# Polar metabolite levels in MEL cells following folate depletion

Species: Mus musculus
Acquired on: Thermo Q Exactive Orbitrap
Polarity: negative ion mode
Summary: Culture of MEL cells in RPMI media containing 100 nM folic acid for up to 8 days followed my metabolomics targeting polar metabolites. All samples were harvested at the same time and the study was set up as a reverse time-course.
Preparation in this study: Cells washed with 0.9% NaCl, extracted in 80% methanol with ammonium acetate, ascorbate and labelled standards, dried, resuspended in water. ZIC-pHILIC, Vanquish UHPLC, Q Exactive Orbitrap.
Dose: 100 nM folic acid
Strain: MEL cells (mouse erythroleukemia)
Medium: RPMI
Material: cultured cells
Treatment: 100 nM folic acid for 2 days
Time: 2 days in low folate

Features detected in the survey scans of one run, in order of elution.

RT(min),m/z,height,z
1.85,219.176,4.4e5,-
1.85,435.253,4.1e5,1
1.85,467.280,3.7e5,1
1.85,163.062,3.5e5,-
1.85,522.285,3.4e5,1
1.85,436.285,3.2e5,1
1.85,621.309,3.1e5,1
1.85,221.155,3.0e5,-
1.85,480.312,1.8e5,-
1.85,244.138,1.8e5,-
1.85,437.269,1.8e5,-
1.85,569.276,1.7e5,-
1.85,168.990,1.6e5,-
1.85,421.274,1.6e5,-
1.85,233.155,1.6e5,-
1.85,595.292,1.5e5,-
1.85,236.097,1.3e5,-
1.85,494.255,1.1e5,-
1.85,377.235,1.1e5,-
1.85,311.224,1.0e5,-
1.85,315.255,9.8e4,-
1.85,195.140,9.1e4,-
1.85,413.240,8.9e4,-
1.85,197.119,7.7e4,-
1.85,544.269,7.6e4,-
1.85,585.308,6.6e4,-
1.85,500.279,6.3e4,-
1.85,606.343,5.8e4,-
1.85,137.025,5.5e4,-
1.88,423.290,3.7e5,1
1.88,130.932,2.5e5,-
1.88,193.091,2.1e5,-
1.88,288.128,1.9e5,-
1.88,464.316,1.8e5,-
1.88,580.328,1.7e5,-
1.88,209.997,1.6e5,-
1.88,481.750,1.5e5,-
1.88,456.240,1.4e5,-
1.88,604.328,1.1e5,-
1.88,132.930,1.1e5,-
1.88,462.300,1.1e5,-
1.88,223.135,9.2e4,-
1.88,630.346,7.5e4,-
1.88,327.219,6.9e4,-
1.88,241.182,6.7e4,-
1.88,457.235,6.3e4,-
1.88,225.150,6.0e4,-
1.88,495.311,5.5e4,-
1.90,269.140,5.6e5,-
1.90,282.208,4.8e5,1
1.90,568.365,3.1e5,-
1.90,213.016,3.0e5,-
1.90,482.255,2.2e5,2
1.90,211.135,1.8e5,-
1.90,285.208,1.2e5,-
1.90,470.758,7.8e4,-
1.90,209.155,6.3e4,-
1.92,554.313,5.0e5,1
1.92,329.235,1.9e5,-
1.92,407.222,1.5e5,-
1.92,268.193,1.2e5,-
1.92,540.332,1.1e5,-
1.92,469.248,1.0e5,-
1.92,353.235,1.0e5,-
1.92,287.224,8.0e4,-
1.92,295.156,7.5e4,-
1.92,243.197,7.4e4,-
1.92,197.155,6.4e4,-
1.92,301.203,5.9e4,-
1.92,292.193,5.8e4,-
1.92,299.187,4.4e4,-
1.95,452.280,4.7e5,1
1.95,253.145,3.2e5,-
1.95,209.095,2.1e5,-
1.95,329.191,1.7e5,-
1.95,281.060,1.4e5,-
1.95,479.299,1.2e5,-
1.95,468.240,9.5e4,-
1.95,216.107,9.1e4,-
1.95,270.208,9.0e4,-
1.95,457.249,8.4e4,-
1.95,213.150,7.5e4,-
1.95,568.329,7.1e4,-
1.95,229.145,6.1e4,-
1.95,215.129,5.5e4,-
1.95,257.176,5.0e4,-
1.97,149.010,3.0e5,-
1.97,558.335,2.0e5,-
1.97,258.118,1.5e5,-
1.97,469.296,1.2e5,-
1.97,438.301,9.5e4,-
1.97,248.974,9.5e4,-
1.97,249.033,9.1e4,-
1.97,153.093,8.8e4,-
1.97,570.345,8.2e4,-
1.97,483.262,7.9e4,-
1.97,236.079,6.3e4,-
1.97,191.108,5.8e4,-
1.97,456.742,5.7e4,-
2.00,528.296,4.2e5,1
2.00,202.091,2.6e5,-
2.00,149.098,1.5e5,-
2.00,163.041,1.3e5,-
2.00,381.206,1.3e5,-
2.00,450.265,1.2e5,-
2.00,185.075,1.1e5,-
2.00,201.023,1.1e5,-
2.00,215.166,9.6e4,-
2.00,274.125,9.5e4,-
2.00,319.214,7.3e4,-
2.00,134.895,5.4e4,-
2.02,221.083,5.2e5,1
2.02,177.093,1.7e5,-
2.02,155.108,1.6e5,-
2.02,201.114,1.2e5,-
2.02,183.140,7.8e4,-
2.02,125.901,6.5e4,-
2.04,195.030,2.3e5,-
2.04,214.182,1.5e5,-
2.04,169.124,1.4e5,-
2.04,765.531,1.1e5,-
2.04,199.044,1.1e5,-
2.04,195.067,9.0e4,-
2.04,167.108,8.8e4,-
2.04,298.276,8.2e4,-
2.04,341.282,7.8e4,-
2.04,248.990,7.2e4,-
2.04,780.579,5.5e4,-
2.07,240.161,4.4e5,-
2.07,283.192,3.1e5,1
2.07,301.159,2.4e5,-
2.07,185.119,1.4e5,-
2.07,425.233,1.2e5,-
2.07,199.098,1.0e5,-
2.07,178.067,9.9e4,-
2.07,343.214,8.4e4,-
2.07,163.077,8.1e4,-
2.07,165.093,5.5e4,-
2.09,141.093,3.8e5,-
2.09,195.103,2.9e5,-
2.09,303.139,2.4e5,-
2.09,89.043,2.4e5,-
2.09,331.142,1.6e5,-
2.09,239.093,1.5e5,-
2.09,291.182,1.5e5,-
2.09,256.102,1.1e5,-
2.09,238.109,8.5e4,-
2.09,201.150,8.2e4,-
2.09,351.035,6.7e4,-
2.09,500.264,6.5e4,-
2.09,903.469,6.0e4,-
2.09,369.222,5.6e4,-
2.09,139.077,5.3e4,-
2.09,258.030,5.2e4,-
2.09,449.188,5.1e4,-
2.09,285.135,5.0e4,-
2.12,151.113,2.4e5,-
2.12,277.157,1.1e5,-
2.12,188.076,8.9e4,-
2.12,145.124,8.2e4,-
2.12,170.119,7.9e4,-
2.12,167.072,4.1e4,-
2.14,243.172,3.4e5,-
2.14,232.925,1.7e5,-
2.14,213.114,1.1e5,-
2.14,524.245,1.1e5,-
2.14,269.177,8.4e4,-
2.14,170.083,7.1e4,-
2.14,958.525,6.3e4,2
2.14,181.088,3.9e4,-
2.16,171.103,4.9e5,-
2.16,215.111,3.3e5,-
2.16,228.161,3.0e5,-
2.16,360.241,2.1e5,-
2.16,152.535,1.3e5,-
2.16,339.141,1.2e5,-
2.16,164.095,1.1e5,-
2.16,262.627,1.1e5,-
2.16,431.231,1.0e5,-
2.16,338.133,1.0e5,-
2.16,526.261,1.0e5,-
2.16,159.085,8.9e4,-
2.16,170.029,8.8e4,-
2.16,514.675,8.4e4,-
2.16,229.109,5.9e4,-
2.16,223.029,5.5e4,-
2.19,111.045,4.9e5,-
2.19,344.037,4.6e5,-
2.19,127.077,3.7e5,-
2.19,179.036,2.8e5,-
2.19,145.088,2.1e5,-
2.19,159.103,1.9e5,-
2.19,183.103,1.8e5,-
2.19,238.128,1.6e5,-
2.19,237.077,1.5e5,-
2.19,376.227,1.5e5,-
2.19,172.135,1.4e5,-
2.19,285.127,1.3e5,-
2.19,501.667,1.1e5,-
2.19,192.043,1.1e5,-
2.19,175.098,9.7e4,-
2.19,500.659,9.4e4,-
2.19,196.026,9.1e4,-
2.19,344.538,8.2e4,-
2.19,243.088,7.5e4,-
2.19,213.078,7.5e4,-
2.19,255.161,7.1e4,-
2.19,152.072,6.9e4,-
2.19,243.125,6.7e4,-
2.19,197.083,6.4e4,-
2.19,78.959,6.0e4,-
2.19,257.140,4.9e4,-
2.19,226.109,3.9e4,-
2.21,207.013,5.7e5,-
2.21,241.145,5.4e5,-
2.21,273.129,4.9e5,-
2.21,173.119,3.3e5,-
2.21,216.071,2.5e5,-
2.21,381.125,2.4e5,-
2.21,149.061,2.2e5,-
2.21,236.093,2.0e5,-
2.21,314.173,1.9e5,-
2.21,315.183,1.9e5,-
2.21,174.060,1.7e5,-
2.21,229.156,1.7e5,-
2.21,169.088,1.5e5,-
2.21,261.135,1.3e5,-
2.21,487.651,1.3e5,2
2.21,261.125,1.2e5,-
2.21,215.093,1.1e5,-
2.21,372.158,9.9e4,-
2.21,135.046,9.6e4,-
2.21,194.083,9.0e4,-
2.21,227.093,8.6e4,-
2.21,350.212,7.4e4,-
2.21,217.109,5.7e4,-
2.21,182.989,4.7e4,-
2.21,184.098,4.2e4,-
2.24,448.214,7.6e4,-
2.24,216.110,6.6e4,-
2.24,849.610,4.4e4,-
2.26,106.041,5.2e5,-
2.26,171.067,4.0e5,-
2.26,163.063,3.4e5,-
2.26,145.052,3.4e5,-
2.26,159.068,3.1e5,-
2.26,175.063,2.3e5,-
2.26,109.041,1.9e5,-
2.26,131.036,1.7e5,-
2.26,157.052,1.7e5,-
2.26,173.083,1.4e5,-
2.26,201.078,1.1e5,-
2.26,187.062,1.0e5,-
2.26,203.094,8.8e4,-
2.26,123.057,8.1e4,-
2.26,212.094,7.4e4,-
2.26,129.051,7.2e4,-
2.26,156.067,7.0e4,-
2.26,120.973,6.3e4,-
2.26,135.057,6.3e4,-
2.26,228.016,4.0e4,-
2.26,182.046,4.0e4,-
2.31,129.060,8.2e4,-
2.31,146.025,7.3e4,-
2.31,143.916,3.8e4,-
2.31,197.050,3.5e4,-
2.33,129.061,8.8e4,-
2.36,93.035,9.1e4,-
2.36,193.109,6.5e4,-
2.36,107.934,3.6e4,-
2.38,144.046,5.2e4,-
2.38,873.677,4.9e4,-
2.38,199.062,4.7e4,-
2.38,105.056,3.4e4,-
2.41,129.051,7.6e4,-
2.41,726.550,2.9e4,-
2.43,112.986,2.1e5,-
2.43,279.125,3.4e4,-
2.43,225.162,3.3e4,-
2.43,200.943,2.8e4,-
2.45,203.003,2.0e5,-
2.45,261.150,3.1e4,-
2.48,199.008,1.3e5,-
2.48,834.627,4.9e4,-
2.50,193.088,3.7e4,-
2.50,220.147,3.6e4,-
2.50,192.104,2.9e4,-
2.53,151.041,2.8e5,-
2.53,114.937,1.6e5,-
2.53,172.992,1.0e5,-
2.53,454.319,8.1e4,-
2.53,125.900,6.6e4,-
2.53,179.012,6.1e4,-
2.53,168.031,3.8e4,-
2.53,874.625,3.0e4,-
2.53,817.550,3.0e4,-
2.55,149.001,5.8e5,-
2.55,232.925,1.4e5,-
2.55,138.020,1.1e5,-
2.55,134.007,8.9e4,-
2.55,94.978,8.0e4,-
2.55,164.036,4.8e4,-
2.55,245.104,3.9e4,-
2.55,195.067,3.2e4,-
2.55,323.151,3.0e4,-
2.58,137.025,1.0e5,-
2.58,180.034,9.5e4,-
2.58,113.061,5.7e4,-
2.58,93.002,4.5e4,-
2.58,154.051,3.0e4,-
2.58,460.332,2.9e4,-
2.60,92.022,1.8e5,-
2.60,174.955,4.2e4,-
2.62,74.991,1.4e5,-
2.62,206.083,7.8e4,-
2.65,165.056,3.7e4,-
2.65,197.959,3.3e4,-
2.67,131.072,2.3e5,-
2.67,202.055,6.3e4,-
2.67,241.073,6.0e4,-
2.67,247.065,5.7e4,-
2.67,252.074,3.1e4,-
2.67,154.037,3.1e4,-
2.67,91.040,3.0e4,-
2.70,249.023,1.9e5,-
2.70,159.030,1.2e5,-
2.70,355.066,5.9e4,-
2.70,764.571,3.1e4,-
2.70,149.082,3.0e4,-
2.70,303.201,2.9e4,-
2.72,83.014,5.1e5,-
2.72,172.098,6.6e4,-
2.72,125.900,4.3e4,-
2.72,86.025,3.4e4,-
2.75,114.936,1.7e5,-
2.75,181.992,1.1e5,-
2.75,160.044,8.6e4,-
2.75,255.125,3.7e4,-
2.75,91.030,3.2e4,-
2.75,263.166,2.9e4,-
2.77,371.061,4.6e5,1
2.77,289.094,2.3e5,-
2.77,296.083,9.8e4,-
2.77,206.013,8.9e4,-
2.77,99.020,5.3e4,-
2.77,223.135,4.0e4,-
2.77,209.031,3.5e4,-
2.77,241.120,3.4e4,-
2.77,874.681,3.2e4,-
2.77,307.073,3.1e4,-
2.77,141.056,3.0e4,-
2.77,148.026,2.9e4,-
2.79,76.970,5.9e5,-
2.79,765.531,5.7e4,-
2.79,229.072,5.1e4,-
2.79,352.090,4.1e4,-
2.79,215.141,4.0e4,-
2.79,234.107,3.9e4,-
2.79,207.140,3.4e4,-
2.79,154.960,3.2e4,-
2.79,250.146,2.9e4,-
2.79,170.102,2.9e4,-
2.82,240.029,1.5e5,-
2.82,72.009,9.2e4,-
2.82,112.004,4.5e4,-
2.82,285.059,3.4e4,-
2.84,220.066,1.4e5,-
2.84,102.020,9.4e4,-
2.84,174.041,6.8e4,-
2.84,211.062,6.2e4,-
2.84,192.067,5.7e4,-
2.84,182.989,4.4e4,-
2.84,834.590,3.0e4,-
2.87,232.925,3.4e5,-
2.87,267.048,9.9e4,-
2.87,210.114,3.2e4,-
2.89,242.026,4.8e4,-
2.89,251.130,3.0e4,-
2.92,233.104,2.9e5,-
2.94,188.987,1.0e5,-
2.94,125.900,5.3e4,-
2.94,141.020,5.0e4,-
2.94,185.046,4.0e4,-
2.94,293.152,3.7e4,-
2.94,82.954,3.5e4,-
2.94,123.009,3.2e4,-
2.94,310.176,2.9e4,-
2.96,125.036,1.0e5,-
2.96,188.093,9.1e4,-
2.96,126.002,7.0e4,-
2.96,362.074,3.6e4,-
2.96,247.119,3.2e4,-
2.99,185.040,1.6e5,1
2.99,133.087,8.2e4,-
2.99,128.018,6.7e4,-
3.01,190.055,5.7e5,1
3.01,273.092,1.4e5,-
3.01,158.083,1.4e5,-
3.01,235.109,3.9e4,-
3.04,356.173,5.8e4,-
